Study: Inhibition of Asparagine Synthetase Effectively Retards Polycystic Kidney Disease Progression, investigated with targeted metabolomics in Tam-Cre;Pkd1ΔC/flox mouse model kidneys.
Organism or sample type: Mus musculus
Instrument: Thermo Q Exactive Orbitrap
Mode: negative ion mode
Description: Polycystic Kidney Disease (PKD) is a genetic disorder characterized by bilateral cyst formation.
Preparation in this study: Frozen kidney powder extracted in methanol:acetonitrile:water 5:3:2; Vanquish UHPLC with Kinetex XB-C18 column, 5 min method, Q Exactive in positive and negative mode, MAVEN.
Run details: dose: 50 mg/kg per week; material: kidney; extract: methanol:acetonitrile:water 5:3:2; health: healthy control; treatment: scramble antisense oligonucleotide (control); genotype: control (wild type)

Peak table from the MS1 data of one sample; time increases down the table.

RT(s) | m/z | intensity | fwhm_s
37 | 274.977 | 2.0e5 | 1
37 | 209.030 | 1.9e5 | 1
37 | 299.100 | 1.7e5 | 1
37 | 233.047 | 1.6e5 | 1
37 | 163.840 | 1.6e5 | 1
37 | 460.028 | 1.6e5 | 2
37 | 189.004 | 1.5e5 | 3
37 | 252.935 | 1.3e5 | 2
37 | 92.928 | 1.3e5 | 2
37 | 360.070 | 1.1e5 | 1
37 | 166.835 | 1.1e5 | 2
37 | 315.096 | 8.1e4 | 2
37 | 445.017 | 6.8e5 | 2
37 | 249.055 | 5.4e5 | 1
37 | 131.046 | 5.0e5 | 2
37 | 149.046 | 5.0e5 | 2
37 | 144.030 | 4.3e5 | 1
37 | 186.046 | 4.1e5 | 1
37 | 119.035 | 3.5e5 | 2
37 | 135.895 | 3.4e5 | 3
37 | 99.009 | 3.4e5 | 2
37 | 273.042 | 3.3e5 | 1
37 | 185.022 | 3.3e5 | 1
37 | 82.972 | 2.9e5 | 2
37 | 113.024 | 2.9e5 | 2
37 | 162.842 | 2.7e5 | 1
37 | 376.101 | 2.3e5 | 2
37 | 165.837 | 2.1e5 | 2
37 | 164.840 | 1.9e5 | 2
37 | 321.050 | 1.8e5 | 1
37 | 93.021 | 1.8e5 | 2
37 | 421.055 | 1.5e5 | 2
37 | 270.946 | 1.5e5 | 2
37 | 301.024 | 1.5e5 | 2
37 | 102.020 | 1.4e5 | 3
37 | 316.012 | 1.4e5 | 2
37 | 152.002 | 6.7e5 | 2
37 | 187.072 | 6.3e5 | 1
37 | 80.975 | 6.0e5 | 2
37 | 281.031 | 4.9e5 | 2
37 | 432.075 | 4.6e5 | 1
37 | 282.065 | 4.6e5 | 1
37 | 300.040 | 4.2e5 | 2
37 | 173.057 | 4.0e5 | 2
37 | 287.052 | 3.6e5 | 2
37 | 125.001 | 3.2e5 | 1
37 | 669.135 | 2.7e5 | 1
37 | 478.090 | 2.4e5 | 2
37 | 201.071 | 2.2e5 | 1
37 | 318.042 | 2.2e5 | 1
37 | 155.002 | 2.0e5 | 2
37 | 137.892 | 1.6e5 | 3
37 | 182.013 | 1.6e5 | 2
37 | 261.985 | 1.4e5 | 2
37 | 294.029 | 1.4e5 | 2
37 | 233.078 | 1.3e5 | 2
37 | 348.037 | 1.3e5 | 2
37 | 76.519 | 1.3e5 | 1
37 | 288.084 | 9.9e4 | 2
37 | 178.844 | 9.6e4 | 2
37 | 345.087 | 5.2e5 | 1
37 | 76.519 | 4.8e5 | 1
37 | 322.071 | 4.0e5 | 1
37 | 530.106 | 3.3e5 | 2
37 | 488.059 | 2.9e5 | 2
37 | 525.120 | 2.9e5 | 1
37 | 260.071 | 2.6e5 | 1
37 | 320.056 | 2.2e5 | 2
37 | 302.055 | 2.1e5 | 2
37 | 254.078 | 1.8e5 | 1
37 | 150.890 | 1.4e5 | 2
37 | 363.990 | 1.4e5 | 1
37 | 159.066 | 1.3e5 | 1
38 | 221.067 | 6.5e5 | 1
38 | 288.120 | 6.0e5 | 1
38 | 587.120 | 5.1e5 | 2
38 | 160.062 | 4.1e5 | 3
38 | 421.079 | 2.7e5 | 2
38 | 169.047 | 2.6e5 | 2
38 | 468.129 | 2.5e5 | 1
38 | 401.102 | 2.5e5 | 1
38 | 73.791 | 2.3e5 | 1
38 | 441.106 | 2.2e5 | 1
38 | 153.869 | 2.1e5 | 2
38 | 247.049 | 2.1e5 | 2
38 | 204.088 | 2.0e5 | 1
38 | 635.142 | 1.7e5 | 1
38 | 364.082 | 1.4e5 | 1
38 | 155.866 | 1.4e5 | 2
38 | 359.055 | 1.2e5 | 1
38 | 155.010 | 9.3e4 | 1
38 | 328.059 | 4.2e5 | 2
38 | 74.025 | 3.9e5 | 1
38 | 133.992 | 2.2e5 | 1
38 | 230.022 | 2.0e5 | 1
38 | 217.083 | 1.6e5 | 3
38 | 106.041 | 1.4e5 | 4
38 | 216.099 | 1.1e5 | 1
38 | 521.132 | 7.5e5 | 1
38 | 258.992 | 2.4e5 | 1
38 | 203.104 | 2.3e5 | 1
38 | 196.029 | 2.0e5 | 1
38 | 265.057 | 1.1e5 | 1
38 | 235.974 | 1.1e5 | 1
38 | 244.094 | 9.8e4 | 1
39 | 261.007 | 7.5e5 | 1
39 | 563.179 | 5.7e5 | 1
39 | 432.088 | 2.5e5 | 1
39 | 320.075 | 2.1e5 | 1
39 | 258.982 | 1.6e5 | 2
39 | 277.033 | 1.3e5 | 2
39 | 260.980 | 1.2e5 | 1
39 | 147.066 | 1.1e5 | 2
39 | 596.166 | 6.8e5 | 1
39 | 178.018 | 6.2e5 | 1
39 | 549.175 | 5.5e5 | 1
39 | 354.072 | 5.0e5 | 2
39 | 721.181 | 4.8e5 | 2
39 | 254.088 | 4.5e5 | 1
39 | 307.115 | 3.7e5 | 1
39 | 361.138 | 3.5e5 | 1
39 | 221.984 | 1.9e5 | 2
39 | 223.046 | 1.5e5 | 3
39 | 318.096 | 1.5e5 | 2
39 | 485.167 | 1.3e5 | 1
39 | 213.017 | 1.2e5 | 1
39 | 756.154 | 7.6e5 | 1
39 | 104.035 | 6.8e5 | 2
39 | 320.092 | 6.8e5 | 1
39 | 816.307 | 6.2e5 | 1
39 | 499.051 | 5.3e5 | 1
39 | 853.269 | 3.1e5 | 1
39 | 131.046 | 3.0e5 | 1
39 | 728.254 | 2.8e5 | 1
39 | 70.913 | 2.4e5 | 1
39 | 269.088 | 1.9e5 | 3
39 | 445.107 | 1.9e5 | 1
39 | 159.030 | 1.9e5 | 2
39 | 394.112 | 1.9e5 | 2
39 | 300.085 | 1.8e5 | 1
39 | 846.195 | 1.7e5 | 1
39 | 818.277 | 1.6e5 | 1
39 | 432.129 | 1.6e5 | 1
39 | 75.525 | 1.4e5 | 2
39 | 245.114 | 1.1e5 | 2
39 | 860.262 | 6.0e5 | 1
39 | 853.188 | 5.8e5 | 1
39 | 365.115 | 5.4e5 | 1
39 | 79.957 | 4.6e5 | 2
39 | 108.013 | 4.5e5 | 2
39 | 125.007 | 4.4e5 | 2
39 | 268.104 | 4.3e5 | 2
39 | 325.125 | 3.4e5 | 2
39 | 130.051 | 2.8e5 | 2
39 | 121.992 | 2.7e5 | 1
39 | 197.022 | 2.6e5 | 1
39 | 125.004 | 2.6e5 | 2
39 | 299.101 | 2.4e5 | 2
39 | 127.051 | 2.1e5 | 2
39 | 830.322 | 2.0e5 | 1
39 | 85.004 | 2.0e5 | 15
39 | 78.958 | 1.9e5 | 1
39 | 317.114 | 1.6e5 | 1
39 | 284.099 | 1.4e5 | 2
39 | 93.973 | 1.3e5 | 1
39 | 174.088 | 1.3e5 | 1
39 | 314.101 | 9.1e4 | 1
39 | 243.027 | 8.9e4 | 1
39 | 256.050 | 8.1e4 | 2
40 | 118.051 | 7.5e5 | 2
40 | 175.061 | 6.9e5 | 1
40 | 180.059 | 6.8e5 | 2
40 | 347.053 | 5.7e5 | 1
40 | 98.025 | 4.1e5 | 4
40 | 68.014 | 4.0e5 | 2
40 | 596.085 | 2.8e5 | 1
40 | 72.993 | 2.8e5 | 1
40 | 542.215 | 2.3e5 | 1
40 | 298.114 | 1.9e5 | 1
40 | 321.131 | 1.9e5 | 2
40 | 65.015 | 1.6e5 | 1
40 | 379.095 | 1.3e5 | 1
40 | 95.025 | 1.1e5 | 2
40 | 66.010 | 1.0e5 | 5
40 | 82.030 | 5.7e4 | 2
40 | 116.047 | 7.5e5 | 1
40 | 285.113 | 7.0e5 | 1
40 | 206.103 | 6.9e5 | 1
40 | 101.024 | 6.7e5 | 2
40 | 119.035 | 5.8e5 | 2
40 | 73.567 | 5.8e5 | 1
40 | 220.119 | 5.1e5 | 1
40 | 410.127 | 4.5e5 | 1
40 | 146.082 | 3.5e5 | 1
40 | 327.141 | 3.4e5 | 1
40 | 375.154 | 2.9e5 | 2
40 | 143.035 | 2.9e5 | 1
40 | 115.040 | 2.7e5 | 2
40 | 463.206 | 2.5e5 | 1
40 | 396.128 | 2.4e5 | 1
40 | 177.034 | 2.4e5 | 1
40 | 149.046 | 2.3e5 | 1
40 | 623.179 | 1.7e5 | 1
40 | 288.076 | 1.5e5 | 1
40 | 147.959 | 1.5e5 | 3
40 | 206.049 | 1.5e5 | 1
40 | 162.077 | 4.9e5 | 1
40 | 115.051 | 3.0e5 | 11
40 | 102.056 | 2.2e5 | 1
40 | 103.004 | 2.2e5 | 3
40 | 300.130 | 1.6e5 | 1
40 | 198.050 | 7.6e5 | 1
40 | 91.004 | 4.1e5 | 2
40 | 449.098 | 3.7e5 | 1
40 | 120.013 | 2.6e5 | 1
40 | 109.041 | 1.3e5 | 4
41 | 384.104 | 7.5e5 | 2
41 | 173.082 | 6.3e5 | 1
41 | 228.081 | 6.0e5 | 1
41 | 398.120 | 5.8e5 | 3
41 | 370.088 | 3.9e5 | 2
41 | 225.024 | 2.7e5 | 1
41 | 117.056 | 1.8e5 | 1
41 | 142.012 | 8.7e4 | 4
41 | 253.093 | 8.0e4 | 2
41 | 160.062 | 7.0e5 | 2
41 | 391.571 | 6.9e5 | 1
41 | 142.999 | 6.6e5 | 1
41 | 111.009 | 5.9e5 | 1
41 | 219.015 | 5.5e5 | 1
41 | 71.014 | 5.5e5 | 3
41 | 148.044 | 5.5e5 | 1
41 | 121.030 | 5.4e5 | 1
41 | 158.082 | 4.8e5 | 1
41 | 144.067 | 4.7e5 | 1
41 | 175.025 | 4.6e5 | 1
41 | 209.067 | 4.5e5 | 1
41 | 444.875 | 4.5e5 | 1
41 | 129.056 | 4.2e5 | 1
41 | 320.092 | 4.1e5 | 1
41 | 85.030 | 3.5e5 | 1
41 | 155.046 | 3.5e5 | 1
41 | 240.997 | 3.0e5 | 1
41 | 137.036 | 2.2e5 | 1
41 | 188.093 | 1.9e5 | 1
41 | 320.033 | 1.8e5 | 1
41 | 163.061 | 1.7e5 | 2
41 | 214.016 | 1.6e5 | 1
41 | 143.071 | 1.6e5 | 2
41 | 307.102 | 1.5e5 | 2
41 | 201.113 | 1.4e5 | 1
41 | 438.076 | 9.9e4 | 1
41 | 228.049 | 7.7e5 | 1
41 | 266.089 | 7.2e5 | 1
41 | 242.065 | 6.7e5 | 1
41 | 606.787 | 6.7e5 | 1
41 | 608.785 | 6.6e5 | 1
41 | 134.047 | 6.6e5 | 1
41 | 164.072 | 6.5e5 | 2
41 | 620.802 | 5.1e5 | 1
41 | 188.002 | 4.9e5 | 1
41 | 594.769 | 4.9e5 | 1
41 | 466.107 | 3.9e5 | 2
41 | 145.014 | 3.9e5 | 1
41 | 222.098 | 3.9e5 | 1
41 | 288.014 | 3.9e5 | 2
41 | 280.078 | 3.2e5 | 1
41 | 273.998 | 3.0e5 | 1
41 | 200.995 | 2.5e5 | 1
41 | 255.012 | 2.3e5 | 1
41 | 156.028 | 2.1e5 | 3
41 | 171.103 | 2.0e5 | 2
41 | 120.032 | 1.9e5 | 55
41 | 87.045 | 1.4e5 | 4
41 | 341.985 | 1.3e5 | 3
41 | 73.030 | 1.3e5 | 3
41 | 296.052 | 1.3e5 | 2
41 | 285.083 | 1.3e5 | 1
42 | 356.001 | 3.5e5 | 2
42 | 480.123 | 3.2e5 | 2
42 | 494.970 | 2.9e5 | 1
42 | 330.964 | 2.8e5 | 2
42 | 576.973 | 2.3e5 | 1
42 | 452.020 | 2.1e5 | 1
42 | 548.110 | 1.9e5 | 2
42 | 423.988 | 1.9e5 | 1
42 | 246.075 | 1.9e5 | 1
42 | 72.009 | 1.8e5 | 7
42 | 452.091 | 1.8e5 | 2
42 | 213.049 | 1.5e5 | 4
42 | 534.095 | 1.1e5 | 2
42 | 282.036 | 1.1e5 | 2
42 | 221.122 | 1.0e5 | 5
42 | 716.997 | 7.0e5 | 2
42 | 633.035 | 6.5e5 | 1
42 | 687.007 | 5.9e5 | 1
42 | 701.023 | 5.8e5 | 1
42 | 590.989 | 5.4e5 | 1
42 | 672.992 | 4.7e5 | 1
42 | 715.038 | 4.7e5 | 1
42 | 731.013 | 3.8e5 | 2
42 | 784.984 | 3.3e5 | 2
42 | 331.000 | 2.8e5 | 6
42 | 370.017 | 2.5e5 | 2
42 | 412.967 | 2.5e5 | 2
42 | 770.969 | 2.1e5 | 1
42 | 438.004 | 2.1e5 | 2
42 | 783.026 | 2.0e5 | 1
42 | 674.949 | 1.8e5 | 1
42 | 520.007 | 1.7e5 | 1
42 | 786.942 | 1.6e5 | 3
42 | 171.048 | 1.6e5 | 1
42 | 170.043 | 1.4e5 | 4
42 | 813.015 | 1.4e5 | 1
42 | 427.019 | 1.3e5 | 5
42 | 881.003 | 1.2e5 | 2
42 | 116.972 | 1.1e5 | 1
42 | 646.088 | 1.0e5 | 2
42 | 649.009 | 7.5e5 | 2
42 | 524.959 | 6.5e5 | 3
42 | 702.981 | 6.1e5 | 2
42 | 606.962 | 5.8e5 | 2
42 | 442.956 | 5.7e5 | 5
42 | 688.965 | 4.0e5 | 2
42 | 798.999 | 3.0e5 | 1
42 | 510.944 | 2.7e5 | 2
42 | 592.947 | 2.3e5 | 3
42 | 800.958 | 2.1e5 | 3
42 | 882.960 | 1.9e5 | 2
42 | 413.003 | 1.6e5 | 6
42 | 147.959 | 1.5e5 | 43
42 | 866.987 | 1.5e5 | 1
42 | 385.991 | 1.4e5 | 3
42 | 896.976 | 1.1e5 | 2
42 | 756.953 | 9.8e4 | 2
42 | 578.931 | 8.7e4 | 1
42 | 375.972 | 2.1e5 | 5
42 | 814.974 | 2.0e5 | 2
42 | 828.989 | 1.5e5 | 2
42 | 345.983 | 1.2e5 | 2
42 | 467.994 | 1.1e5 | 3
42 | 564.084 | 1.1e5 | 2
42 | 482.081 | 1.1e5 | 3
42 | 868.945 | 1.0e5 | 4
42 | 535.981 | 1.0e5 | 3
42 | 145.098 | 9.7e4 | 5
42 | 521.965 | 9.2e4 | 3
42 | 496.928 | 8.2e4 | 2
43 | 360.953 | 6.4e5 | 5
43 | 622.936 | 3.8e5 | 5
43 | 720.913 | 2.4e5 | 5
43 | 390.982 | 2.4e5 | 5
43 | 227.102 | 1.1e5 | 6
43 | 439.962 | 8.9e4 | 3
43 | 357.959 | 7.8e4 | 3
43 | 483.967 | 6.9e4 | 2
43 | 496.097 | 6.6e4 | 2
43 | 636.952 | 7.0e5 | 5
43 | 664.983 | 5.4e5 | 3
43 | 718.955 | 4.3e5 | 3
43 | 704.939 | 3.1e5 | 4
43 | 746.986 | 2.7e5 | 3
43 | 772.926 | 1.2e5 | 2
43 | 912.951 | 8.7e4 | 4
43 | 469.952 | 6.2e4 | 2
43 | 540.933 | 5.6e5 | 5
43 | 732.971 | 5.0e5 | 3
43 | 748.945 | 4.0e5 | 5
43 | 322.995 | 2.4e5 | 5
43 | 830.948 | 2.3e5 | 2
43 | 762.960 | 2.2e5 | 2
43 | 419.977 | 2.0e5 | 5
43 | 420.972 | 1.9e5 | 5
43 | 816.932 | 1.9e5 | 2
43 | 453.978 | 1.6e5 | 3
43 | 584.978 | 1.6e5 | 2
43 | 346.937 | 1.5e5 | 4
43 | 585.942 | 1.3e5 | 5
43 | 600.952 | 1.2e5 | 5
43 | 633.958 | 8.9e4 | 2
43 | 884.920 | 8.3e4 | 4
43 | 844.963 | 7.9e4 | 4
43 | 594.905 | 6.7e4 | 2
43 | 310.938 | 6.6e4 | 5
43 | 122.025 | 6.5e4 | 3
43 | 414.094 | 6.5e4 | 2
43 | 666.942 | 5.0e5 | 5
43 | 734.929 | 3.2e5 | 5
43 | 690.924 | 1.7e5 | 5
43 | 502.975 | 1.7e5 | 2
43 | 173.104 | 1.6e5 | 8
43 | 526.918 | 1.4e5 | 5
43 | 572.920 | 1.3e5 | 5
43 | 294.964 | 1.2e5 | 5
43 | 898.935 | 1.2e5 | 2
43 | 221.984 | 1.2e5 | 3
43 | 706.897 | 1.0e5 | 5
43 | 578.100 | 8.0e4 | 2
43 | 788.901 | 7.0e4 | 4
43 | 670.898 | 6.8e4 | 2
